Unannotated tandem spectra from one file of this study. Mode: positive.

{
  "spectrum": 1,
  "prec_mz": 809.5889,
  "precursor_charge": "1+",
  "peak_list": {"86.097": 2, "146.981": 5, "184.073": 8, "604.538": 1, "625.515": 1, "626.519": 4, "741.559": 1, "749.510": 1, "750.510": 10, "751.515": 1, "809.586": 100}
}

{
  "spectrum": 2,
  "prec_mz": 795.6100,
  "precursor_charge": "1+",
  "peak_list": {"86.097": 1, "87.099": 1, "104.109": 1, "125.000": 1, "184.073": 86, "185.077": 14, "749.502": 1, "782.568": 9, "783.570": 3, "795.607": 100}
}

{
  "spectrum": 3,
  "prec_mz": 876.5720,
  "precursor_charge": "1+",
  "peak_list": {"86.096": 1, "146.981": 2, "577.517": 2, "603.535": 3, "625.517": 3, "749.506": 7, "808.581": 100, "809.583": 16, "876.568": 35}
}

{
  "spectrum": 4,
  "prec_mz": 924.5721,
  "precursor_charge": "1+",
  "peak_list": {"86.097": 2, "146.981": 1, "673.512": 2, "797.508": 6, "856.580": 100, "857.582": 17, "924.566": 29}
}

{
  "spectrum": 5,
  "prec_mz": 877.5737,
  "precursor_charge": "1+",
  "peak_list": {"86.096": 3, "146.981": 2, "527.745": 1, "577.516": 1, "578.522": 4, "603.531": 1, "604.532": 3, "626.514": 3, "750.510": 6, "808.580": 4, "809.582": 100, "810.584": 12, "859.528": 1, "877.569": 37}
}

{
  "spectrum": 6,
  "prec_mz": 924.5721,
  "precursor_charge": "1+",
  "peak_list": {"673.511": 3, "797.506": 7, "856.580": 100, "857.584": 18, "924.567": 28}
}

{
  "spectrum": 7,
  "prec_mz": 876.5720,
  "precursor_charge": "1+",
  "peak_list": {"146.981": 3, "577.519": 3, "603.532": 3, "625.513": 3, "749.507": 6, "750.516": 2, "808.581": 100, "809.583": 17, "876.568": 33}
}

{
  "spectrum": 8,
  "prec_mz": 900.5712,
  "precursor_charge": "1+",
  "peak_list": {"86.096": 1, "649.517": 3, "773.509": 7, "774.511": 1, "832.582": 100, "833.584": 15, "900.569": 28}
}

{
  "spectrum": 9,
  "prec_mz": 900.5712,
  "peak_list": {"86.097": 1, "146.983": 1, "649.515": 3, "773.507": 4, "774.505": 1, "832.582": 100, "833.584": 17, "900.568": 29}
}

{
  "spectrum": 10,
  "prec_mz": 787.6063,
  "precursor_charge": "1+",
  "peak_list": {"86.096": 1, "184.073": 75, "185.076": 10, "787.604": 100}
}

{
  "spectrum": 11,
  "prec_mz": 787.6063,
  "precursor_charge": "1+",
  "peak_list": {"86.096": 1, "184.073": 85, "185.076": 11, "787.605": 100}
}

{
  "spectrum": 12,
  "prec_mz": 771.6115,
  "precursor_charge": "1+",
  "peak_list": {"104.108": 1, "184.072": 82, "185.072": 10, "295.156": 2, "383.159": 3, "478.249": 1, "499.874": 2, "630.527": 3, "630.555": 2, "703.815": 2, "705.108": 1, "712.493": 1, "771.608": 100}
}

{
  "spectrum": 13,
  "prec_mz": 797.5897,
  "peak_list": {"86.096": 9, "184.072": 95, "185.072": 2, "502.333": 3, "524.357": 3, "625.508": 5, "626.513": 3, "749.511": 8, "750.511": 5, "785.583": 2, "786.599": 100, "787.601": 38, "788.599": 3, "797.584": 13}
}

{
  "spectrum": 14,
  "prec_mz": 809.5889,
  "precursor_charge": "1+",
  "peak_list": {"86.096": 2, "146.981": 3, "184.072": 11, "604.537": 1, "625.515": 1, "626.518": 4, "749.508": 2, "750.510": 9, "751.514": 1, "809.586": 100}
}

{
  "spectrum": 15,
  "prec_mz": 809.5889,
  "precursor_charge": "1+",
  "peak_list": {"86.096": 2, "146.981": 4, "184.072": 12, "604.539": 1, "625.515": 1, "626.519": 4, "749.506": 2, "750.511": 9, "751.515": 1, "809.586": 100}
}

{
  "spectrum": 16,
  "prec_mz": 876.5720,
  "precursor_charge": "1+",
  "peak_list": {"146.981": 1, "577.520": 3, "603.531": 2, "625.515": 2, "749.507": 6, "808.582": 100, "809.586": 13, "876.569": 31}
}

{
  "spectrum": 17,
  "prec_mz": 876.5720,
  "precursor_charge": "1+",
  "peak_list": {"86.097": 1, "146.981": 2, "577.519": 2, "603.532": 2, "625.517": 2, "749.509": 6, "808.581": 100, "809.582": 15, "876.568": 29}
}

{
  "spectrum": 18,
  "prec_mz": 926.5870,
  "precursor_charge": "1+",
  "peak_list": {"675.531": 3, "799.518": 5, "800.519": 1, "858.597": 100, "859.601": 23, "926.584": 38}
}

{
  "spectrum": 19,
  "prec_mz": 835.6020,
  "peak_list": {"86.096": 3, "146.982": 4, "184.072": 100, "207.998": 1, "651.530": 1, "652.532": 4, "767.575": 1, "768.585": 6, "775.520": 1, "776.520": 8, "777.531": 1, "810.596": 1, "835.601": 95}
}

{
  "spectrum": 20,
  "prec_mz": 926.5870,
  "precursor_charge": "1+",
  "peak_list": {"86.097": 1, "675.533": 3, "799.520": 5, "858.597": 100, "859.599": 20, "926.583": 30}
}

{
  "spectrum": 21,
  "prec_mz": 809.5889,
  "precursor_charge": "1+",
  "peak_list": {"72.075": 1, "86.097": 1, "104.106": 1, "146.981": 3, "184.073": 28, "251.254": 1, "604.539": 1, "626.520": 6, "749.509": 1, "750.510": 10, "751.504": 1, "754.243": 1, "787.043": 1, "809.586": 100}
}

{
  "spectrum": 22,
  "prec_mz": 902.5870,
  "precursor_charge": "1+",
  "peak_list": {"86.096": 1, "146.981": 2, "651.531": 2, "775.525": 6, "834.597": 100, "835.601": 14, "902.584": 35}
}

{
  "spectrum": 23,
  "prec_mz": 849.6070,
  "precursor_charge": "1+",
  "peak_list": {"186.221": 3, "598.557": 2, "722.543": 7, "781.617": 100, "782.619": 18, "849.606": 9}
}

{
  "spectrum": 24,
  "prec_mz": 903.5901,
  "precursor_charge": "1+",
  "peak_list": {"86.095": 1, "146.981": 1, "652.534": 2, "776.528": 5, "834.597": 4, "835.601": 100, "836.605": 12, "903.587": 38}
}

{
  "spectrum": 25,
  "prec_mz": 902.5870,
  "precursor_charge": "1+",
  "peak_list": {"146.981": 2, "651.533": 2, "775.527": 5, "834.598": 100, "835.600": 14, "902.585": 33}
}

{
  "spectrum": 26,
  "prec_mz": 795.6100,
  "peak_list": {"60.080": 2, "86.096": 2, "124.998": 1, "184.072": 100, "185.077": 8, "280.946": 1, "756.578": 1, "781.622": 1, "782.617": 1, "795.606": 83}
}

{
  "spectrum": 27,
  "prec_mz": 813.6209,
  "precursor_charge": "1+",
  "peak_list": {"86.097": 2, "184.073": 75, "185.077": 9, "792.585": 1, "813.619": 100}
}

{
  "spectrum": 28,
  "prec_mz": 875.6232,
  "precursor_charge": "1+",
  "peak_list": {"86.095": 1, "577.522": 4, "624.580": 4, "748.561": 12, "749.561": 1, "807.633": 100, "807.983": 1, "808.625": 22, "810.780": 1, "875.619": 12}
}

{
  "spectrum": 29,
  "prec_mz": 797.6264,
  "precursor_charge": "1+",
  "peak_list": {"86.097": 1, "184.073": 95, "185.076": 11, "797.623": 100}
}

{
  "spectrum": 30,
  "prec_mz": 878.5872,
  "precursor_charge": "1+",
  "peak_list": {"86.096": 2, "146.981": 2, "627.533": 2, "751.523": 5, "810.598": 100, "811.600": 15, "878.585": 32}
}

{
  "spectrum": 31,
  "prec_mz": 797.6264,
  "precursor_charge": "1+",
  "peak_list": {"60.081": 2, "86.098": 1, "98.984": 2, "104.106": 3, "184.073": 96, "185.077": 17, "784.637": 1, "797.625": 100}
}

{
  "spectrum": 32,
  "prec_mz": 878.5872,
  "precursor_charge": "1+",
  "peak_list": {"146.982": 2, "627.534": 1, "751.524": 5, "810.598": 100, "811.601": 15, "878.584": 37}
}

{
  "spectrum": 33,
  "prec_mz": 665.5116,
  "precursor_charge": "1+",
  "peak_list": {"46.066": 11, "47.069": 1, "383.257": 1, "507.267": 1, "665.510": 100}
}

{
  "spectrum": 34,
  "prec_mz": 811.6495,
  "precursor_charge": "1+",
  "peak_list": {"86.096": 2, "146.981": 2, "184.073": 100, "185.075": 2, "628.535": 2, "752.527": 4}
}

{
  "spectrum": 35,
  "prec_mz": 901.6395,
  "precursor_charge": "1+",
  "peak_list": {"86.097": 2, "650.578": 3, "774.573": 6, "833.649": 100, "834.650": 21, "901.636": 13}
}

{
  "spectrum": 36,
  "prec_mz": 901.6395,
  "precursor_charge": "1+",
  "peak_list": {"86.096": 1, "650.583": 2, "774.577": 5, "833.649": 100, "834.652": 19, "901.635": 12}
}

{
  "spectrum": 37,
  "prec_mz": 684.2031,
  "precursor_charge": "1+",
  "peak_list": {"73.047": 11, "147.065": 6, "207.032": 4, "221.082": 21, "223.062": 4, "266.997": 3, "281.048": 11, "295.101": 7, "341.016": 29, "355.069": 43, "356.068": 6, "429.088": 100, "430.088": 9, "684.202": 41}
}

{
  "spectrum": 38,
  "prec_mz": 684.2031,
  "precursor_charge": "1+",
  "peak_list": {"73.047": 6, "147.064": 6, "207.031": 9, "221.083": 27, "266.998": 5, "281.050": 11, "295.100": 10, "341.017": 39, "355.069": 40, "356.069": 4, "429.088": 100, "430.089": 16, "489.054": 4, "684.201": 55}
}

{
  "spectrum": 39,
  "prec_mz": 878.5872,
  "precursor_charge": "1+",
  "peak_list": {"146.980": 3, "226.947": 2, "578.524": 3, "579.526": 1, "604.539": 1, "605.545": 5, "627.531": 4, "751.518": 6, "807.592": 2, "810.425": 3, "810.597": 100, "811.601": 18, "853.674": 1, "878.586": 46}
}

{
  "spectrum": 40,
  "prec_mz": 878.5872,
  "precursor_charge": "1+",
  "peak_list": {"86.096": 3, "362.928": 2, "577.508": 2, "579.521": 2, "604.533": 3, "605.528": 2, "634.864": 3, "643.104": 2, "751.523": 6, "810.595": 100, "811.087": 2, "811.598": 13, "833.650": 3, "878.587": 32}
}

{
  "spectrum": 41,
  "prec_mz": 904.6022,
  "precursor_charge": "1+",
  "peak_list": {"46.065": 6, "86.096": 1, "146.982": 4, "653.538": 2, "777.539": 9, "836.612": 100, "837.618": 23, "904.599": 49}
}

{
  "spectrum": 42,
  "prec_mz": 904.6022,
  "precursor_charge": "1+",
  "peak_list": {"46.065": 3, "71.075": 1, "86.097": 2, "653.543": 4, "777.536": 4, "836.612": 100, "837.618": 21, "904.600": 41}
}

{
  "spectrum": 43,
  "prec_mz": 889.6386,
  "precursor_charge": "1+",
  "peak_list": {"146.981": 3, "591.480": 1, "616.879": 2, "638.575": 4, "762.571": 9, "762.669": 1, "821.395": 1, "821.648": 100, "822.551": 2, "822.650": 18, "822.761": 2, "871.618": 1, "889.633": 13}
}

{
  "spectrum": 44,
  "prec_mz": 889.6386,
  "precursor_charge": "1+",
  "peak_list": {"101.117": 2, "362.927": 1, "398.268": 1, "431.135": 1, "618.823": 1, "638.585": 3, "639.575": 2, "762.564": 4, "820.606": 2, "821.650": 100, "822.650": 21, "847.992": 2, "872.632": 1, "889.634": 14}
}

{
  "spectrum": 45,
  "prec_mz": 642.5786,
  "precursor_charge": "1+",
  "peak_list": {"143.103": 1, "222.059": 1, "235.117": 1, "267.175": 2, "297.078": 2, "309.273": 1, "321.206": 1, "403.201": 1, "437.181": 1, "607.164": 1, "608.863": 1, "633.399": 2, "633.895": 1, "642.577": 100}
}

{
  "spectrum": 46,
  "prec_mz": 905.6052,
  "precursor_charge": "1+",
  "peak_list": {"46.065": 16, "86.097": 4, "283.995": 2, "654.547": 4, "769.046": 2, "778.538": 5, "804.696": 3, "836.615": 4, "837.617": 100, "838.613": 10, "838.674": 2, "838.861": 3, "883.513": 2, "905.602": 45}
}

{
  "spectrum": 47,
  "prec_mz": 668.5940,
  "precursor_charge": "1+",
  "peak_list": {"307.895": 1, "313.270": 1, "384.307": 1, "465.805": 1, "503.316": 1, "533.872": 1, "601.034": 1, "665.637": 1, "668.593": 100}
}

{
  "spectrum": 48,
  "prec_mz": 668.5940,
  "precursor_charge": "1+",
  "peak_list": {"74.095": 2, "196.858": 1, "226.947": 1, "281.056": 1, "315.316": 1, "393.878": 1, "411.222": 1, "412.339": 1, "454.259": 1, "469.927": 1, "491.194": 2, "600.929": 1, "665.439": 1, "668.593": 100}
}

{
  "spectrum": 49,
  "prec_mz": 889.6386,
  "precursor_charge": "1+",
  "peak_list": {"74.097": 1, "206.052": 2, "226.953": 1, "329.181": 1, "481.795": 2, "638.579": 3, "762.574": 7, "763.572": 1, "821.145": 1, "821.556": 1, "821.647": 100, "822.653": 19, "889.629": 16}
}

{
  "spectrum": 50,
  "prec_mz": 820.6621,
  "peak_list": {"59.051": 3, "86.095": 5, "184.072": 7, "185.078": 5, "200.943": 2, "274.776": 3, "371.793": 3, "711.578": 3, "753.574": 2, "761.534": 5, "762.573": 17, "809.661": 4, "816.483": 2, "820.660": 100}
}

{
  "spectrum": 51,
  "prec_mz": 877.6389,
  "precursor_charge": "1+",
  "peak_list": {"626.584": 2, "750.577": 6, "809.650": 100, "810.650": 20, "877.636": 11}
}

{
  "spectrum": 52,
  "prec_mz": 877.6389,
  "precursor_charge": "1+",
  "peak_list": {"86.097": 1, "626.580": 2, "750.575": 7, "809.650": 100, "810.652": 20, "877.637": 12}
}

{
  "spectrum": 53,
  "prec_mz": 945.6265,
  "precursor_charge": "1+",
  "peak_list": {"126.085": 1, "158.961": 1, "587.396": 1, "629.705": 1, "750.570": 4, "751.582": 1, "809.648": 100, "810.596": 2, "810.650": 22, "811.645": 1, "877.639": 10, "943.655": 1, "945.630": 4}
}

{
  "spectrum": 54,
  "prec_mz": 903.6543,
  "peak_list": {"652.599": 2, "776.590": 8, "777.593": 1, "835.665": 100, "836.665": 19, "903.652": 16}
}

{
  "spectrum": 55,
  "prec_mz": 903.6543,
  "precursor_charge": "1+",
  "peak_list": {"652.599": 2, "776.591": 6, "835.666": 100, "836.668": 18, "903.654": 12}
}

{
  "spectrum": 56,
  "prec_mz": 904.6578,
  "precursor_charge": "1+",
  "peak_list": {"46.066": 3, "653.604": 2, "776.587": 1, "777.595": 6, "835.662": 6, "836.669": 100, "837.670": 11, "904.654": 14}
}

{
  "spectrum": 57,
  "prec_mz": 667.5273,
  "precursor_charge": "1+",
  "peak_list": {"46.065": 11, "47.068": 1, "183.107": 1, "184.067": 1, "226.952": 2, "233.224": 1, "369.352": 1, "462.937": 1, "463.067": 1, "512.699": 1, "536.496": 1, "620.845": 1, "667.526": 100}
}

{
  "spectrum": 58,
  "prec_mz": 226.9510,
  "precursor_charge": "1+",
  "peak_list": {"61.039": 4, "69.070": 11, "90.977": 100, "97.062": 6, "125.095": 2, "150.863": 2, "167.019": 12, "167.854": 3, "192.104": 4, "196.975": 2, "197.030": 7}
}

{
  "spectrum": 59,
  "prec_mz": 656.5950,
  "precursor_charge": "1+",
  "peak_list": {"46.066": 1, "60.044": 3, "237.079": 1, "260.757": 1, "306.890": 2, "372.282": 1, "497.018": 1, "520.900": 1, "596.954": 1, "607.008": 1, "610.338": 1, "638.589": 1, "639.288": 1, "656.594": 100}
}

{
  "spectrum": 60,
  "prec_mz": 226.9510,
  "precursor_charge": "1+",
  "peak_list": {"46.987": 12, "57.068": 6, "69.071": 6, "90.976": 100, "93.034": 2, "99.079": 3, "137.003": 4, "167.019": 11}
}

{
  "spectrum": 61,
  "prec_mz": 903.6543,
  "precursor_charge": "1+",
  "peak_list": {"247.894": 1, "652.601": 2, "776.593": 7, "835.664": 100, "836.671": 18, "903.650": 16}
}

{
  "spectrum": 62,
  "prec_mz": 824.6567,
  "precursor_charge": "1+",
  "peak_list": {"60.081": 2, "86.097": 5, "90.976": 2, "104.104": 3, "146.979": 3, "181.124": 2, "184.072": 77, "226.951": 1, "525.472": 2, "641.606": 3, "764.544": 1, "764.591": 4, "765.599": 8, "824.659": 100}
}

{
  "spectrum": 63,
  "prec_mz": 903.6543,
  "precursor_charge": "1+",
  "peak_list": {"86.096": 2, "652.598": 2, "776.593": 5, "835.665": 100, "836.667": 16, "903.651": 14}
}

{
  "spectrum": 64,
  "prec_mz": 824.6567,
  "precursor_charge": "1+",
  "peak_list": {"71.073": 1, "75.100": 2, "87.099": 1, "146.982": 3, "184.073": 52, "185.075": 1, "512.259": 1, "641.596": 3, "756.550": 1, "764.595": 1, "765.593": 8, "779.192": 1, "815.025": 1, "824.661": 100}
}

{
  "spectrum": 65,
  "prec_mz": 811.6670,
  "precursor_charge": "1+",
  "peak_list": {"158.960": 1, "184.072": 7, "200.944": 1, "280.977": 2, "472.899": 1, "608.863": 1, "628.604": 5, "632.643": 1, "662.245": 2, "749.617": 1, "752.595": 16, "753.601": 3, "755.811": 1, "811.666": 100}
}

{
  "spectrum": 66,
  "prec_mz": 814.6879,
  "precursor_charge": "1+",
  "peak_list": {"86.096": 3, "184.072": 100, "185.075": 10, "791.791": 1, "814.686": 43}
}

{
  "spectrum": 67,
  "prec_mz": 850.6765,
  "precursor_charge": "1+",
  "peak_list": {"86.097": 4, "100.113": 2, "166.058": 1, "184.073": 37, "186.217": 1, "288.911": 1, "352.145": 1, "575.505": 1, "667.618": 2, "723.476": 1, "782.564": 3, "783.573": 1, "791.617": 9, "850.675": 100}
}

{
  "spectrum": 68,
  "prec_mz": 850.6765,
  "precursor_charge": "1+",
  "peak_list": {"86.097": 3, "184.072": 42, "565.441": 1, "667.546": 1, "667.612": 2, "760.733": 2, "782.475": 2, "782.564": 3, "783.570": 2, "791.612": 5, "792.613": 2, "823.665": 1, "847.639": 1, "850.674": 100}
}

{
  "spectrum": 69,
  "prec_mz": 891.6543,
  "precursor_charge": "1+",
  "peak_list": {"640.596": 1, "764.591": 5, "823.664": 100, "824.669": 19, "891.651": 12}
}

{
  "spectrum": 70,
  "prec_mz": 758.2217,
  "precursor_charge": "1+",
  "peak_list": {"147.064": 18, "207.030": 5, "221.083": 23, "281.050": 100, "282.049": 8, "295.103": 12, "341.016": 17, "355.068": 24, "415.036": 13, "429.088": 57, "430.089": 7, "503.105": 57, "504.107": 10, "758.221": 92}
}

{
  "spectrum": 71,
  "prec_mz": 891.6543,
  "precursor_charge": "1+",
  "peak_list": {"86.097": 1, "640.596": 2, "764.587": 7, "765.588": 1, "823.665": 100, "824.666": 18, "891.654": 12}
}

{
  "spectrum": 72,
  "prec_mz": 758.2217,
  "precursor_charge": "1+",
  "peak_list": {"147.065": 8, "184.071": 9, "221.084": 27, "281.050": 100, "282.049": 11, "295.103": 10, "341.016": 16, "355.067": 36, "415.036": 18, "429.089": 63, "430.091": 10, "503.106": 81, "504.110": 15, "758.221": 91}
}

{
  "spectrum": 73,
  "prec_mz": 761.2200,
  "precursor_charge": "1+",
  "peak_list": {"73.047": 14, "184.071": 10, "221.080": 35, "222.083": 8, "281.047": 26, "282.051": 43, "283.047": 17, "394.857": 8, "433.081": 12, "498.894": 9, "504.109": 19, "506.107": 41, "693.048": 9, "761.220": 100}
}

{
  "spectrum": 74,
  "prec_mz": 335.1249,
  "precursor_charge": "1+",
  "peak_list": {"45.036": 5, "88.976": 7, "97.102": 3, "149.024": 3, "171.094": 29, "238.140": 16, "303.219": 24, "303.297": 1, "305.035": 7, "305.245": 8, "307.267": 3, "335.126": 100}
}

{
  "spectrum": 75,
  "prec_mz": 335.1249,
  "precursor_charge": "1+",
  "peak_list": {"46.064": 13, "71.083": 20, "91.053": 10, "136.059": 45, "181.077": 16, "258.990": 6, "277.174": 14, "279.057": 36, "279.093": 5, "279.122": 3, "289.859": 2, "302.309": 27, "303.226": 9, "335.121": 100}
}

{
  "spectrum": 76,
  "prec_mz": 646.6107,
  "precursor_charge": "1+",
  "peak_list": {"64.977": 7, "125.131": 7, "132.964": 2, "267.175": 3, "269.248": 1, "279.228": 5, "306.893": 2, "307.145": 2, "334.245": 1, "465.046": 3, "524.992": 1, "573.295": 1, "605.981": 2, "646.609": 100}
}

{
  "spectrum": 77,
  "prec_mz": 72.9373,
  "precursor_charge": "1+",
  "peak_list": {"41.038": 16, "43.036": 4, "44.049": 15, "45.034": 55, "55.935": 84, "56.171": 1, "56.223": 2, "58.065": 12, "72.937": 100}
}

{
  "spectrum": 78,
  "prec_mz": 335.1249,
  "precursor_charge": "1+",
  "peak_list": {"45.032": 26, "134.982": 9, "145.100": 28, "161.094": 8, "179.107": 56, "179.152": 4, "198.894": 17, "198.927": 38, "258.989": 3, "260.760": 5, "266.984": 4, "267.101": 26, "303.228": 20, "335.125": 100}
}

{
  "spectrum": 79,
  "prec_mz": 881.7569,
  "peak_list": {"95.084": 4, "286.981": 2, "453.326": 2, "468.966": 2, "541.888": 2, "543.145": 1, "568.430": 3, "601.521": 2, "608.600": 1, "675.334": 2, "817.644": 1, "821.559": 1, "857.829": 1, "881.752": 100}
}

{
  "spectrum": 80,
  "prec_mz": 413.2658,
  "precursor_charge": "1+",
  "peak_list": {"46.062": 16, "64.978": 21, "90.974": 10, "100.112": 15, "111.041": 19, "127.069": 14, "209.909": 14, "277.799": 16, "301.139": 29, "320.140": 10, "345.177": 8, "353.823": 9, "381.192": 7, "413.267": 100}
}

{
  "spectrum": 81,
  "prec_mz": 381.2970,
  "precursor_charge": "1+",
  "peak_list": {"81.065": 10, "90.976": 44, "123.038": 7, "146.908": 13, "195.168": 3, "214.886": 7, "275.194": 19, "295.973": 7, "300.224": 16, "336.297": 21, "381.294": 100}
}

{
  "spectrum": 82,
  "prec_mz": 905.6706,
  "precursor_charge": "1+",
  "peak_list": {"146.982": 2, "654.615": 3, "778.608": 5, "779.610": 1, "837.681": 100, "838.680": 22, "905.671": 15}
}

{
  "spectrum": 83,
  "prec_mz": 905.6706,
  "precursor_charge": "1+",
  "peak_list": {"654.615": 2, "778.608": 5, "837.682": 100, "838.686": 24, "905.669": 17}
}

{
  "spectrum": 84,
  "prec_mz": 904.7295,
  "peak_list": {"46.065": 1, "654.609": 2, "778.604": 5, "837.680": 100, "838.675": 2, "904.727": 41}
}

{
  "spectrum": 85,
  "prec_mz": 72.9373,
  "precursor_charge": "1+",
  "peak_list": {"41.038": 9, "43.018": 14, "44.050": 3, "46.163": 1, "55.935": 100, "55.970": 2, "72.937": 61}
}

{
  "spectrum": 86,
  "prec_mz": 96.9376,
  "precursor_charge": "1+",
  "peak_list": {"41.039": 56, "55.945": 100, "55.974": 3, "62.980": 18, "64.978": 65, "68.983": 64, "69.014": 5}
}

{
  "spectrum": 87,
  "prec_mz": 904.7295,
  "peak_list": {"778.606": 5, "837.682": 100, "904.727": 48}
}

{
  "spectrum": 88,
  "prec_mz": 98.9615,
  "peak_list": {"62.964": 13, "70.941": 25, "80.973": 100, "81.959": 7}
}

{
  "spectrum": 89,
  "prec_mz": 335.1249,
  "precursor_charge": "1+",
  "peak_list": {"47.069": 17, "64.978": 10, "99.115": 7, "103.037": 16, "184.903": 5, "193.027": 3, "226.886": 8, "226.912": 1, "227.009": 18, "256.989": 30, "257.043": 2, "276.190": 7, "279.053": 7, "335.125": 100}
}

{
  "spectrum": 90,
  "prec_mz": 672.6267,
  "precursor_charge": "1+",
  "peak_list": {"87.044": 1, "90.977": 2, "106.966": 2, "158.966": 2, "181.078": 2, "196.928": 2, "357.076": 1, "369.341": 1, "390.866": 1, "536.806": 1, "605.493": 1, "631.794": 1, "632.366": 1, "672.625": 100}
}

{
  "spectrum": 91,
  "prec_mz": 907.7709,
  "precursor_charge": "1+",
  "peak_list": {"258.140": 1, "269.202": 1, "283.018": 3, "444.153": 1, "753.069": 1, "804.413": 2, "813.432": 1, "839.685": 11, "840.675": 2, "841.636": 2, "894.242": 1, "904.201": 1, "906.207": 1, "907.770": 100}
}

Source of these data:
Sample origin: Homo sapiens
Mass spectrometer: 6545 Q-TOF LC/MS
Study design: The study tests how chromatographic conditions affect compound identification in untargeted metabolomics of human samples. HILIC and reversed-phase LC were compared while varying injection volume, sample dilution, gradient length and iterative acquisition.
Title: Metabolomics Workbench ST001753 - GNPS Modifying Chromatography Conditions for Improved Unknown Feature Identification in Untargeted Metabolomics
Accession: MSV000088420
